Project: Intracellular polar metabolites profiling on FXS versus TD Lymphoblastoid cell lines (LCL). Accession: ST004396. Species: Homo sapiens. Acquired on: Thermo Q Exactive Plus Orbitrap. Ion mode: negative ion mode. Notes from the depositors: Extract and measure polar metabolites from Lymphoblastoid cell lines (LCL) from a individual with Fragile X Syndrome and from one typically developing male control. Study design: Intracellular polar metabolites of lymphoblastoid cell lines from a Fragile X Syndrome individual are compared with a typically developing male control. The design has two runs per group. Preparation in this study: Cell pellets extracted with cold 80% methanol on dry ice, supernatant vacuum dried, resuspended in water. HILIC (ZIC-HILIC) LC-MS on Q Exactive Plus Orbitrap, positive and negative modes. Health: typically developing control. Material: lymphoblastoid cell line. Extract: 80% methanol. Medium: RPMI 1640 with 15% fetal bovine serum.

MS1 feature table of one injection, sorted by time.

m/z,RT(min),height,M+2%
99.080,10.49,4.7e4,-
141.055,10.49,4.5e4,-
151.039,10.49,4.2e4,-
87.044,10.51,2.7e5,-
338.067,10.51,2.4e5,3
80.964,10.51,2.0e5,-
141.091,10.51,2.0e5,-
314.894,10.51,6.1e4,-
154.061,10.53,5.4e4,-
158.943,10.53,4.5e4,-
134.864,10.56,1.3e5,-
122.028,10.56,7.3e4,-
200.057,10.56,4.5e4,-
98.023,10.58,3.7e5,-
136.051,10.58,3.4e5,-
207.992,10.58,8.3e4,-
126.055,10.58,4.3e4,-
157.116,10.61,4.7e4,-
115.058,10.61,4.5e4,-
238.910,10.61,4.3e4,-
256.004,10.61,1.1e5,-
236.023,10.61,8.8e4,-
205.035,10.63,6.0e4,-
131.035,10.66,3.0e5,-
138.066,10.66,1.1e5,-
135.030,10.66,8.5e4,-
137.096,10.66,5.1e4,-
264.952,10.66,4.5e4,-
186.964,10.68,1.3e5,-
334.958,10.68,8.7e4,-
228.921,10.68,4.4e4,-
264.943,10.68,2.8e5,-
210.972,10.70,9.6e4,-
200.986,10.70,5.5e4,-
98.955,10.73,2.0e5,-
246.062,10.73,4.5e4,-
84.019,10.73,4.3e4,-
588.076,10.75,1.5e5,-
633.128,10.75,6.5e4,11
122.018,10.75,6.5e4,-
602.920,10.75,6.5e4,-
176.926,10.75,4.8e4,-
558.039,10.75,4.3e4,-
73.028,10.78,3.9e5,-
138.970,10.78,2.4e5,-
252.463,10.78,9.8e4,-
667.066,10.78,9.0e4,59
243.018,10.78,5.6e4,-
200.057,10.78,4.5e4,-
306.067,10.78,4.4e4,-
402.995,10.80,2.3e5,-
305.571,10.80,1.9e5,-
602.909,10.80,9.7e4,-
274.965,10.80,8.7e4,-
112.050,10.80,8.0e4,-
157.129,10.80,4.6e4,-
251.962,10.81,3.6e5,-
522.942,10.81,1.0e5,12
247.057,10.83,1.1e5,-
550.937,10.83,9.1e4,19
275.018,10.83,6.5e4,-
709.116,10.83,5.5e4,-
493.947,10.83,5.4e4,-
181.086,10.83,5.2e4,-
439.076,10.83,5.0e4,-
700.884,10.83,4.7e4,-
282.953,10.83,1.4e5,-
372.985,10.83,5.7e4,-
91.029,10.85,2.9e5,-
80.964,10.85,2.6e5,-
254.904,10.85,1.2e5,-
261.073,10.85,9.2e4,-
79.956,10.85,6.6e4,-
156.066,10.85,5.3e4,-
162.077,10.85,4.6e4,-
139.075,10.85,4.4e4,-
76.990,10.85,4.2e4,-
87.044,10.87,2.5e5,-
174.937,10.87,2.3e5,-
252.960,10.87,5.7e4,-
213.015,10.87,5.1e4,-
141.055,10.87,4.6e4,-
136.039,10.87,4.6e4,-
73.028,10.90,3.5e5,-
98.963,10.90,1.6e5,-
196.931,10.90,1.3e5,-
97.958,10.90,1.3e5,-
195.926,10.90,1.2e5,-
118.941,10.90,1.2e5,-
442.018,10.90,1.7e5,3
74.023,10.92,3.0e5,-
131.035,10.92,2.7e5,-
136.051,10.92,2.5e5,-
176.916,10.92,1.1e5,-
138.066,10.92,9.3e4,-
158.046,10.92,6.6e4,-
183.067,10.92,6.2e4,-
133.040,10.92,5.9e4,-
119.060,10.92,5.5e4,-
191.093,10.92,5.1e4,-
200.094,10.92,5.1e4,-
136.939,10.92,5.0e4,-
160.062,10.92,5.0e4,-
193.073,10.92,5.0e4,-
158.072,10.92,5.0e4,-
107.037,10.92,4.8e4,-
174.078,10.92,4.5e4,-
129.018,10.95,4.6e5,-
216.909,10.95,2.6e5,-
216.919,10.95,1.2e5,-
136.862,10.95,5.0e4,-
152.995,10.95,4.9e4,-
157.129,10.95,4.4e4,-
85.028,10.97,2.7e5,-
216.981,11.00,7.6e4,-
288.987,11.00,6.4e4,-
122.028,11.00,6.1e4,-
314.896,11.00,5.1e4,-
125.899,11.00,5.1e4,-
88.039,11.02,3.2e5,-
189.040,11.02,4.3e4,-
213.078,11.02,4.2e4,-
290.968,11.02,5.5e4,-
131.035,11.04,4.1e5,-
85.028,11.04,3.8e5,-
74.023,11.04,2.6e5,-
191.009,11.04,8.8e4,-
94.003,11.04,8.8e4,-
213.089,11.04,8.5e4,-
363.035,11.04,6.8e4,-
140.046,11.04,6.1e4,-
193.072,11.04,5.5e4,-
137.046,11.04,5.2e4,-
87.007,11.07,2.6e5,-
168.990,11.07,5.8e4,-
193.123,11.07,4.4e4,-
91.029,11.12,3.2e5,-
503.946,11.12,1.2e5,-
96.976,11.12,4.7e4,-
217.016,11.12,4.7e4,-
146.054,11.12,4.6e4,-
521.958,11.12,6.5e4,-
260.475,11.12,4.2e4,-
131.035,11.14,2.4e5,-
80.964,11.14,2.1e5,-
294.994,11.14,1.7e5,2
296.983,11.14,7.8e4,-
230.999,11.14,7.6e4,-
147.029,11.14,6.4e4,-
274.473,11.14,6.0e4,-
402.011,11.14,5.6e4,-
360.971,11.14,5.0e4,-
203.093,11.14,4.6e4,-
200.057,11.14,4.2e4,-
251.470,11.17,2.4e5,-
175.024,11.17,7.5e4,-
125.899,11.17,5.5e4,-
132.019,11.17,4.7e4,-
158.035,11.17,4.4e4,-
159.030,11.17,4.3e4,-
76.003,11.17,4.3e4,-
604.071,11.19,9.8e4,-
112.011,11.19,8.2e4,-
135.030,11.19,7.1e4,-
205.035,11.19,5.3e4,-
141.127,11.24,4.8e4,-
87.007,11.26,2.6e5,-
88.039,11.29,3.2e5,-
197.118,11.29,4.3e4,-
91.029,11.31,3.1e5,-
131.035,11.31,2.7e5,-
216.915,11.31,4.7e4,-
369.000,11.32,6.6e4,-
196.894,11.34,5.4e4,-
125.899,11.34,4.4e4,-
191.027,11.36,8.4e4,-
122.029,11.36,6.4e4,-
198.917,11.36,5.5e4,-
304.079,11.38,1.1e5,-
157.117,11.38,4.8e4,-
131.035,11.41,3.6e5,-
91.029,11.41,3.4e5,-
138.066,11.41,8.9e4,-
254.914,11.41,6.5e4,-
174.067,11.41,6.0e4,-
96.055,11.41,5.5e4,-
158.035,11.41,5.3e4,-
204.089,11.41,5.2e4,-
162.078,11.41,5.1e4,-
146.024,11.41,5.0e4,-
191.093,11.41,4.9e4,-
162.030,11.41,4.8e4,-
135.019,11.41,4.8e4,-
119.060,11.41,4.8e4,-
203.093,11.41,4.5e4,-
169.051,11.41,4.3e4,-
154.965,11.43,3.3e5,-
88.039,11.46,3.2e5,-
216.928,11.46,2.3e5,-
136.949,11.46,1.5e5,-
